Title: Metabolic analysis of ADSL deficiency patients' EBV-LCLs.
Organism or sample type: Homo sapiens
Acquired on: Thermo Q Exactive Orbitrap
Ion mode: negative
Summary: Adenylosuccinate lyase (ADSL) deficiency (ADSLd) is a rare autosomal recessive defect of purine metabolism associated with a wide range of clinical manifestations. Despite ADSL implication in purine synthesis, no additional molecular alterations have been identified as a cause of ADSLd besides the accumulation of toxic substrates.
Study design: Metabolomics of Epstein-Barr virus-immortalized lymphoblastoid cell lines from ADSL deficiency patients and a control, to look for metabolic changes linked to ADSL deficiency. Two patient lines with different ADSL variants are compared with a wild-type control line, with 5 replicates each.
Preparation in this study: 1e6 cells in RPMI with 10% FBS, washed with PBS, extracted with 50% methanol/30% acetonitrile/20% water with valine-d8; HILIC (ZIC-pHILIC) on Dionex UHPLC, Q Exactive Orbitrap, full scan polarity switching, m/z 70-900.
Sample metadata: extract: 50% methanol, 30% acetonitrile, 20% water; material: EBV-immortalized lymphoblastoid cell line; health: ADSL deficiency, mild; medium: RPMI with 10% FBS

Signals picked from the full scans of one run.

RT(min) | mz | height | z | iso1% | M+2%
9.52 | 128.035 | 7.5e5 | 1 | 6 | -
9.54 | 84.009 | 1.0e6 | - | - | -
9.54 | 304.016 | 8.3e5 | - | - | -
9.56 | 88.040 | 6.6e6 | - | - | -
9.58 | 172.958 | 4.2e6 | - | - | -
9.58 | 166.054 | 3.6e6 | - | - | -
9.58 | 91.022 | 1.9e6 | - | - | -
9.58 | 138.020 | 9.3e5 | - | - | -
9.62 | 88.040 | 7.5e6 | 1 | 4 | 1
9.64 | 170.997 | 9.7e5 | 1 | 5 | -
9.64 | 130.062 | 7.9e5 | - | - | -
9.64 | 154.947 | 6.8e5 | - | - | -
9.66 | 94.981 | 1.1e7 | - | - | -
9.66 | 172.958 | 5.3e6 | - | - | -
9.66 | 91.022 | 1.9e6 | - | - | -
9.70 | 94.981 | 1.1e7 | - | - | -
9.70 | 232.925 | 6.8e5 | - | - | -
9.73 | 154.062 | 4.6e6 | 1 | 7 | -
9.75 | 84.009 | 8.6e5 | - | - | -
9.77 | 318.096 | 1.2e6 | 1 | 12 | -
9.79 | 171.006 | 6.7e5 | - | - | -
9.81 | 87.045 | 1.3e6 | - | - | -
9.81 | 572.081 | 1.3e6 | 1 | 16 | 5
9.89 | 108.013 | 1.9e6 | - | - | -
9.89 | 281.978 | 9.1e5 | - | - | -
9.89 | 96.970 | 8.3e5 | - | - | -
9.91 | 91.022 | 1.8e6 | - | - | -
9.91 | 84.009 | 9.0e5 | - | - | -
9.94 | 87.045 | 1.3e6 | - | - | -
9.98 | 194.906 | 7.1e5 | - | - | -
10.00 | 94.981 | 1.0e7 | - | - | -
10.00 | 100.986 | 2.1e6 | - | - | -
10.04 | 114.056 | 1.3e6 | - | - | -
10.10 | 319.027 | 1.4e6 | 1 | 11 | 5
10.12 | 102.056 | 1.2e6 | - | - | -
10.12 | 84.009 | 1.0e6 | - | - | -
10.15 | 89.024 | 1.9e6 | - | - | -
10.15 | 113.036 | 7.6e5 | - | - | -
10.17 | 481.165 | 7.2e5 | 1 | 23 | -
10.19 | 313.113 | 4.5e6 | 1 | 11 | -
10.19 | 115.077 | 1.9e6 | - | - | -
10.21 | 145.062 | 1.5e8 | 1 | 0 | 1
10.21 | 146.065 | 8.2e6 | 1 | 2 | -
10.21 | 127.051 | 5.2e6 | 1 | 6 | -
10.21 | 167.044 | 4.5e6 | 1 | 6 | -
10.21 | 93.035 | 3.8e6 | - | - | -
10.21 | 128.035 | 2.9e6 | 1 | 6 | 1
10.21 | 291.131 | 2.1e6 | 1 | 12 | -
10.23 | 91.022 | 2.0e6 | - | - | -
10.23 | 146.059 | 1.2e6 | 1 | 3 | -
10.23 | 143.108 | 1.2e6 | - | - | -
10.23 | 123.902 | 1.1e6 | - | - | -
10.25 | 277.115 | 7.0e5 | 1 | 11 | -
10.29 | 131.046 | 2.8e7 | 1 | 5 | 1
10.29 | 113.036 | 2.6e6 | 1 | 5 | 20
10.29 | 299.098 | 2.1e6 | 1 | 10 | 1
10.29 | 114.020 | 1.5e6 | 1 | 4 | -
10.29 | 153.028 | 7.9e5 | - | - | -
10.33 | 87.045 | 1.5e6 | - | - | -
10.38 | 143.108 | 1.2e6 | - | - | -
10.40 | 94.981 | 9.7e6 | - | - | -
10.40 | 88.040 | 1.2e6 | - | - | -
10.44 | 100.986 | 2.1e6 | - | - | -
10.48 | 172.958 | 4.1e6 | - | - | -
10.52 | 96.970 | 8.6e5 | - | - | -
10.52 | 170.997 | 8.6e5 | - | - | -
10.56 | 346.056 | 1.2e7 | 1 | 9 | 2
10.56 | 194.906 | 2.1e6 | - | - | -
10.56 | 104.035 | 1.2e6 | - | - | -
10.56 | 116.929 | 9.7e5 | - | - | -
10.59 | 161.046 | 4.5e6 | 1 | 9 | -
10.59 | 89.025 | 1.9e6 | - | - | -
10.59 | 110.985 | 8.4e5 | - | - | -
10.61 | 218.067 | 9.7e6 | 1 | 9 | 1
10.61 | 87.045 | 1.4e6 | - | - | -
10.61 | 147.030 | 8.9e5 | - | - | -
10.63 | 328.059 | 2.1e6 | 1 | 16 | 4
10.63 | 74.025 | 1.4e6 | - | - | -
10.63 | 272.089 | 7.3e5 | - | - | -
10.65 | 306.077 | 9.3e7 | 1 | 11 | 4
10.65 | 152.535 | 1.7e6 | - | - | -
10.65 | 84.009 | 1.2e6 | 1 | 6 | -
10.67 | 110.985 | 1.4e6 | - | - | -
10.67 | 146.039 | 7.7e5 | - | - | -
10.71 | 102.056 | 9.0e6 | 1 | 5 | -
10.71 | 114.056 | 1.0e6 | - | - | -
10.73 | 146.046 | 1.5e8 | 1 | 6 | 1
10.73 | 128.035 | 8.8e6 | 1 | 6 | 1
10.73 | 662.103 | 3.8e6 | 1 | 27 | 6
10.73 | 168.028 | 3.7e6 | 1 | 7 | -
10.73 | 315.081 | 1.8e6 | 1 | 11 | -
10.73 | 540.054 | 1.3e6 | 1 | 17 | -
10.73 | 175.025 | 1.2e6 | 1 | 8 | -
10.75 | 188.056 | 6.0e6 | 1 | 8 | -
10.75 | 89.024 | 2.0e6 | - | - | -
10.77 | 231.062 | 7.4e5 | - | - | -
10.79 | 121.030 | 1.1e6 | - | - | -
10.79 | 204.051 | 1.0e6 | 1 | 10 | -
10.81 | 165.019 | 1.3e6 | - | - | -
10.81 | 143.108 | 1.1e6 | - | - | -
10.81 | 121.041 | 9.2e5 | - | - | -
10.83 | 94.981 | 1.0e7 | - | - | -
10.86 | 214.049 | 2.2e6 | 1 | 5 | 3
10.88 | 147.030 | 7.8e5 | - | - | -
10.90 | 91.022 | 1.9e6 | - | - | -
10.92 | 94.981 | 1.1e7 | - | - | -
10.92 | 172.958 | 4.5e6 | - | - | -
10.94 | 194.906 | 1.1e6 | - | - | -
10.96 | 121.041 | 8.1e5 | 1 | 11 | -
10.98 | 88.040 | 1.7e6 | - | - | -
10.98 | 90.971 | 7.3e5 | - | - | -
11.00 | 100.986 | 2.2e6 | - | - | -
11.02 | 87.045 | 1.4e6 | - | - | -
11.02 | 287.050 | 1.1e6 | 1 | 11 | -
11.04 | 154.012 | 1.6e6 | 1 | 6 | -
11.04 | 147.030 | 1.1e6 | - | - | -
11.04 | 115.004 | 8.9e5 | 1 | 3 | -
11.07 | 132.030 | 6.7e7 | 1 | 0 | 1
11.07 | 174.041 | 1.9e7 | 1 | 7 | 1
11.07 | 133.034 | 3.0e6 | 1 | 1 | -
11.07 | 88.040 | 2.1e6 | 1 | 4 | -
11.07 | 103.999 | 7.5e5 | - | - | -
11.07 | 114.020 | 7.4e5 | - | - | -
11.09 | 89.025 | 2.1e6 | - | - | -
11.09 | 84.009 | 1.2e6 | - | - | -
11.13 | 91.022 | 1.9e6 | - | - | -
11.13 | 115.077 | 1.9e6 | - | - | -
11.15 | 244.059 | 1.2e7 | 1 | 6 | 1
11.15 | 96.970 | 7.5e6 | - | - | -
11.15 | 182.059 | 5.5e6 | 1 | 5 | -
11.15 | 101.061 | 2.5e6 | - | - | -
11.15 | 122.985 | 8.2e5 | - | - | -
11.15 | 152.012 | 8.2e5 | - | - | -
11.17 | 228.064 | 6.9e5 | - | - | -
11.21 | 145.062 | 8.4e5 | 1 | 7 | -
11.23 | 169.098 | 1.4e6 | 1 | 9 | -
11.23 | 90.971 | 7.7e5 | - | - | -
11.29 | 341.109 | 2.0e6 | 1 | 15 | 2
11.32 | 94.981 | 1.2e7 | - | - | -
11.32 | 112.041 | 8.4e5 | 1 | 6 | -
11.36 | 166.015 | 2.6e6 | 1 | 8 | -
11.36 | 122.025 | 1.2e6 | 1 | 7 | -
11.38 | 94.981 | 1.1e7 | - | - | -
11.38 | 154.947 | 7.0e5 | - | - | -
11.42 | 172.958 | 5.4e6 | - | - | -
11.48 | 117.019 | 7.9e6 | 1 | 5 | 1
11.55 | 323.029 | 1.2e6 | 1 | 13 | -
11.57 | 147.030 | 7.8e6 | 1 | 5 | 1
11.57 | 87.045 | 1.2e6 | - | - | -
11.57 | 90.971 | 9.5e5 | - | - | -
11.57 | 129.019 | 8.9e5 | 1 | 7 | -
11.65 | 179.056 | 4.3e7 | 1 | 7 | 1
11.65 | 359.120 | 3.0e6 | 1 | 15 | 4
11.65 | 161.046 | 1.4e6 | 1 | 7 | -
11.65 | 215.033 | 9.2e5 | 1 | 7 | 35
11.67 | 145.014 | 4.1e6 | 1 | 5 | -
11.67 | 101.024 | 1.5e6 | 1 | 6 | -
11.67 | 87.045 | 1.3e6 | - | - | -
11.67 | 143.108 | 1.1e6 | - | - | -
11.67 | 242.052 | 8.5e5 | - | - | -
11.69 | 606.075 | 1.4e7 | 1 | 20 | 5
11.69 | 302.534 | 2.1e6 | 2 | 19 | -
11.69 | 91.022 | 2.0e6 | - | - | -
11.69 | 628.057 | 1.5e6 | 1 | 21 | 6
11.74 | 170.997 | 6.8e5 | - | - | -
11.76 | 94.981 | 9.6e6 | - | - | -
11.80 | 84.009 | 1.1e6 | - | - | -
11.82 | 100.986 | 2.6e6 | 1 | 1 | -
11.82 | 91.022 | 1.7e6 | - | - | -
11.86 | 116.929 | 8.6e5 | - | - | -
11.88 | 232.925 | 6.7e5 | - | - | -
11.95 | 194.906 | 1.8e6 | - | - | -
11.95 | 90.971 | 9.9e5 | - | - | -
11.97 | 87.045 | 1.2e6 | - | - | -
11.99 | 96.970 | 9.3e6 | - | - | -
11.99 | 333.060 | 2.1e6 | 1 | 9 | 2
12.01 | 191.020 | 1.8e6 | - | - | -
12.01 | 103.999 | 6.7e5 | - | - | -
12.05 | 96.970 | 7.1e7 | - | - | -
12.05 | 87.045 | 1.3e6 | - | - | -
12.07 | 133.009 | 8.7e5 | - | - | -
12.07 | 194.937 | 7.2e5 | - | - | -
12.09 | 78.959 | 7.3e6 | - | - | -
12.14 | 133.014 | 1.4e8 | 1 | 0 | 1
12.14 | 115.004 | 1.1e7 | 1 | 5 | 1
12.14 | 134.018 | 6.3e6 | 1 | 2 | 1
12.14 | 426.023 | 6.0e6 | 1 | 11 | 3
12.14 | 230.991 | 1.9e6 | - | - | -
12.18 | 96.970 | 1.3e8 | 1 | 0 | 1
12.20 | 78.959 | 9.6e6 | - | - | -
12.20 | 89.024 | 2.1e6 | - | - | -
12.20 | 118.952 | 1.3e6 | - | - | -
12.20 | 136.962 | 9.2e5 | - | - | -
12.22 | 176.936 | 2.2e7 | - | - | -
12.22 | 412.883 | 1.4e6 | - | - | -
12.22 | 512.823 | 1.4e6 | - | - | -
12.22 | 414.846 | 1.2e6 | - | - | -
12.24 | 194.946 | 5.2e7 | 1 | 0 | 2
12.24 | 292.924 | 1.4e7 | 1 | 1 | 3
12.24 | 134.018 | 2.9e6 | - | - | -
12.26 | 78.959 | 8.9e6 | - | - | -
12.26 | 390.901 | 2.1e6 | - | - | -
12.28 | 174.947 | 6.2e6 | - | - | -
12.28 | 254.913 | 4.5e6 | - | - | -
12.28 | 216.928 | 3.2e6 | - | - | -
12.28 | 314.906 | 1.8e6 | - | - | -
12.28 | 334.880 | 1.7e6 | - | - | -
12.28 | 87.045 | 1.4e6 | - | - | -
12.28 | 84.009 | 1.3e6 | - | - | -
12.28 | 96.966 | 9.8e5 | - | - | -
12.28 | 236.903 | 7.1e5 | - | - | -
12.30 | 96.960 | 1.3e6 | - | - | -
12.30 | 143.108 | 1.1e6 | - | - | -
12.34 | 96.970 | 1.2e8 | - | - | -
12.34 | 115.077 | 1.8e6 | - | - | -
12.34 | 314.881 | 7.0e5 | - | - | -
12.37 | 100.986 | 1.9e6 | - | - | -
12.39 | 168.991 | 2.6e6 | 1 | 3 | -
12.39 | 84.009 | 1.2e6 | - | - | -
12.41 | 266.968 | 7.7e5 | - | - | -
12.43 | 121.030 | 9.6e5 | - | - | -
12.45 | 96.961 | 2.7e6 | - | - | -
12.47 | 84.009 | 1.2e6 | 1 | 5 | -
12.49 | 100.986 | 2.1e6 | - | - | -
12.51 | 565.048 | 4.0e6 | 1 | 17 | 5
12.53 | 96.961 | 3.3e6 | - | - | -
12.53 | 194.937 | 1.3e6 | - | - | -
12.53 | 138.020 | 8.6e5 | - | - | -
12.56 | 115.077 | 1.9e6 | - | - | -
12.58 | 89.024 | 1.6e6 | - | - | -
12.60 | 90.971 | 8.0e5 | - | - | -
12.66 | 93.035 | 3.6e6 | - | - | -
12.68 | 89.025 | 1.8e6 | - | - | -
12.68 | 87.045 | 1.3e6 | - | - | -
12.70 | 196.895 | 7.1e6 | - | - | -
12.70 | 94.981 | 5.8e6 | 1 | 1 | -
12.70 | 78.959 | 3.0e6 | - | - | -
12.70 | 101.061 | 2.3e6 | - | - | -
12.70 | 91.022 | 1.8e6 | - | - | -
12.70 | 143.108 | 1.1e6 | - | - | -
12.70 | 197.895 | 8.1e5 | 1 | 13 | -
12.74 | 168.981 | 4.4e6 | 1 | 3 | 4
12.81 | 96.970 | 3.4e7 | - | - | -
12.85 | 200.986 | 2.4e6 | 1 | 8 | -
12.87 | 402.995 | 1.6e6 | 1 | 12 | 4
12.87 | 96.960 | 1.5e6 | - | - | -
12.89 | 91.022 | 1.8e6 | - | - | -
12.91 | 184.986 | 1.6e6 | 1 | 4 | -
12.98 | 94.981 | 5.5e6 | - | - | -
13.02 | 121.030 | 8.6e5 | - | - | -
13.04 | 87.045 | 1.2e6 | - | - | -
13.06 | 138.971 | 9.6e5 | - | - | -
13.13 | 94.981 | 5.7e6 | - | - | -
13.15 | 191.020 | 3.2e6 | 1 | 8 | -
13.15 | 505.989 | 2.5e6 | 1 | 12 | 4
13.21 | 91.022 | 1.7e6 | - | - | -
13.21 | 84.009 | 1.2e6 | - | - | -
13.21 | 138.020 | 8.5e5 | - | - | -
13.23 | 94.981 | 5.7e6 | - | - | -
13.25 | 96.960 | 2.5e6 | - | - | -
13.27 | 173.009 | 8.8e6 | 1 | 7 | 1
13.27 | 129.019 | 3.5e6 | 1 | 6 | -
13.27 | 87.045 | 1.3e6 | - | - | -
13.27 | 111.009 | 8.9e5 | 1 | 6 | -
13.27 | 85.030 | 7.2e5 | - | - | -
13.31 | 78.959 | 1.1e6 | - | - | -
13.42 | 84.009 | 1.2e6 | - | - | -
13.44 | 121.030 | 8.8e5 | - | - | -
13.48 | 91.022 | 1.7e6 | - | - | -
13.57 | 121.030 | 8.5e5 | - | - | -
13.59 | 96.960 | 8.5e5 | - | - | -
13.65 | 91.022 | 1.9e6 | - | - | -
13.70 | 94.981 | 6.3e6 | - | - | -
13.70 | 87.045 | 1.2e6 | - | - | -
13.70 | 272.883 | 9.1e5 | - | - | -
13.70 | 121.030 | 8.4e5 | - | - | -
13.97 | 121.030 | 8.2e5 | - | - | -
14.01 | 116.929 | 9.8e6 | - | - | -
14.01 | 195.906 | 1.6e6 | 1 | 6 | 3
14.01 | 117.929 | 1.1e6 | - | - | -
14.01 | 134.895 | 7.9e5 | - | - | -
14.06 | 94.981 | 6.3e6 | - | - | -
14.14 | 96.970 | 5.6e6 | - | - | -
14.14 | 93.035 | 3.0e6 | - | - | -
14.16 | 94.981 | 6.2e6 | - | - | -
14.16 | 91.022 | 1.7e6 | - | - | -
14.16 | 172.958 | 1.4e6 | - | - | -
14.27 | 96.970 | 5.2e6 | - | - | -
14.29 | 91.022 | 1.8e6 | - | - | -
14.31 | 121.030 | 8.2e5 | - | - | -
14.42 | 91.022 | 1.7e6 | - | - | -
14.44 | 94.981 | 6.4e6 | - | - | -
14.46 | 87.045 | 1.2e6 | - | - | -
14.59 | 93.035 | 3.1e6 | - | - | -
14.61 | 91.022 | 1.7e6 | - | - | -
14.65 | 144.975 | 6.9e5 | - | - | -
14.74 | 102.056 | 7.5e5 | - | - | -
14.84 | 94.981 | 6.0e6 | - | - | -
14.84 | 320.063 | 1.7e6 | 1 | 14 | 3
14.91 | 91.022 | 1.7e6 | - | - | -
14.97 | 96.970 | 3.8e6 | - | - | -
14.97 | 84.009 | 8.8e5 | - | - | -
14.99 | 94.981 | 6.5e6 | - | - | -
14.99 | 144.975 | 6.8e5 | - | - | -
15.06 | 91.022 | 1.7e6 | - | - | -
15.12 | 116.929 | 1.1e7 | - | - | -
15.12 | 194.906 | 9.8e6 | - | - | -
15.12 | 123.946 | 1.8e6 | - | - | -
15.12 | 117.929 | 1.2e6 | - | - | -
15.12 | 144.975 | 8.5e5 | - | - | -
15.27 | 93.035 | 2.8e6 | - | - | -
15.31 | 121.030 | 7.3e5 | - | - | -
15.42 | 102.056 | 6.8e5 | - | - | -
15.46 | 144.975 | 6.8e5 | - | - | -
15.50 | 121.030 | 8.1e5 | - | - | -
15.55 | 84.009 | 9.6e5 | - | - | -
15.59 | 93.035 | 3.1e6 | - | - | -
15.59 | 87.045 | 1.1e6 | - | - | -
15.69 | 84.009 | 1.1e6 | - | - | -
15.78 | 94.981 | 6.5e6 | - | - | -
15.80 | 173.104 | 4.0e6 | 1 | 7 | -
15.84 | 172.958 | 1.6e6 | - | - | -
15.86 | 144.975 | 6.9e5 | - | - | -
15.93 | 91.022 | 1.8e6 | - | - | -
15.97 | 116.929 | 2.0e6 | - | - | -
15.99 | 94.981 | 5.9e6 | - | - | -
16.03 | 84.009 | 9.2e5 | - | - | -
16.07 | 116.929 | 1.4e6 | - | - | -
16.14 | 87.045 | 1.1e6 | - | - | -
16.22 | 94.981 | 5.8e6 | - | - | -
16.22 | 116.929 | 1.6e6 | - | - | -
16.26 | 84.009 | 9.2e5 | - | - | -
16.33 | 172.958 | 1.3e6 | - | - | -
16.33 | 144.975 | 7.2e5 | - | - | -
16.43 | 87.045 | 1.2e6 | - | - | -
16.46 | 84.009 | 9.4e5 | - | - | -
16.48 | 138.020 | 7.7e5 | - | - | -
16.56 | 93.035 | 3.1e6 | - | - | -
16.56 | 91.022 | 1.8e6 | - | - | -
16.69 | 116.929 | 2.3e6 | - | - | -
16.75 | 84.009 | 8.8e5 | - | - | -
16.79 | 121.030 | 7.6e5 | - | - | -
16.90 | 84.009 | 8.8e5 | - | - | -
16.92 | 94.981 | 5.8e6 | - | - | -
17.03 | 138.020 | 7.1e5 | - | - | -
17.09 | 84.009 | 8.8e5 | - | - | -
17.22 | 87.045 | 1.1e6 | - | - | -
17.24 | 84.009 | 8.3e5 | - | - | -
17.26 | 94.981 | 5.7e6 | - | - | -
17.30 | 116.929 | 2.7e6 | - | - | -
17.37 | 121.030 | 7.6e5 | - | - | -
17.39 | 87.045 | 1.1e6 | - | - | -
17.41 | 90.971 | 2.0e6 | - | - | -
17.43 | 94.981 | 5.4e6 | - | - | -
17.47 | 91.022 | 1.7e6 | - | - | -
17.47 | 87.045 | 1.1e6 | - | - | -
17.58 | 84.009 | 9.1e5 | - | - | -
17.62 | 100.986 | 5.7e6 | - | - | -
17.62 | 94.993 | 6.8e5 | - | - | -
17.66 | 91.022 | 1.7e6 | - | - | -
17.71 | 94.981 | 4.9e6 | - | - | -
17.77 | 116.929 | 1.7e6 | - | - | -
17.77 | 87.045 | 1.1e6 | - | - | -
17.83 | 138.020 | 7.1e5 | - | - | -
17.85 | 87.045 | 1.1e6 | - | - | -
17.90 | 96.988 | 6.9e5 | - | - | -
17.92 | 87.045 | 1.1e6 | - | - | -
17.94 | 156.943 | 1.0e6 | - | - | -
17.98 | 100.986 | 4.0e7 | - | - | -
17.98 | 80.012 | 4.8e6 | - | - | -
17.98 | 84.991 | 7.3e5 | - | - | -
18.04 | 91.022 | 1.6e6 | - | - | -
18.04 | 143.108 | 1.0e6 | - | - | -
18.08 | 100.986 | 5.7e7 | 1 | 1 | 1
18.08 | 184.968 | 2.5e7 | 1 | 2 | -
18.08 | 166.957 | 2.0e7 | 1 | 2 | 1
18.08 | 144.975 | 1.5e7 | 1 | 2 | 1
18.08 | 612.797 | 2.7e6 | 1 | 8 | 2
18.08 | 96.988 | 2.1e6 | - | - | -
18.08 | 202.953 | 1.6e6 | - | - | -
18.08 | 115.077 | 1.6e6 | - | - | -
18.08 | 546.825 | 1.5e6 | 1 | 8 | -
18.08 | 356.905 | 1.4e6 | 1 | 4 | -
18.08 | 824.727 | 1.2e6 | 1 | 8 | -
18.08 | 256.927 | 1.1e6 | - | - | -
18.08 | 84.991 | 1.1e6 | - | - | -
18.08 | 84.009 | 1.0e6 | - | - | -
18.08 | 168.973 | 7.8e5 | - | - | -
18.08 | 440.885 | 7.7e5 | - | - | -
18.08 | 124.002 | 7.6e5 | 1 | 5 | -
18.08 | 171.960 | 6.9e5 | - | - | -
18.10 | 162.960 | 6.2e7 | 1 | 1 | 1
18.10 | 228.932 | 4.5e7 | 1 | 2 | 1
18.10 | 188.939 | 2.1e7 | 1 | 3 | 1
18.10 | 334.897 | 1.9e7 | 1 | 4 | 2
18.10 | 294.904 | 1.7e7 | 1 | 3 | 1
18.10 | 400.868 | 1.6e7 | 1 | 5 | 2
18.10 | 206.950 | 1.0e7 | 1 | 3 | 1
18.10 | 268.925 | 8.2e6 | 1 | 3 | 2
18.10 | 140.978 | 7.7e6 | 1 | 1 | 1
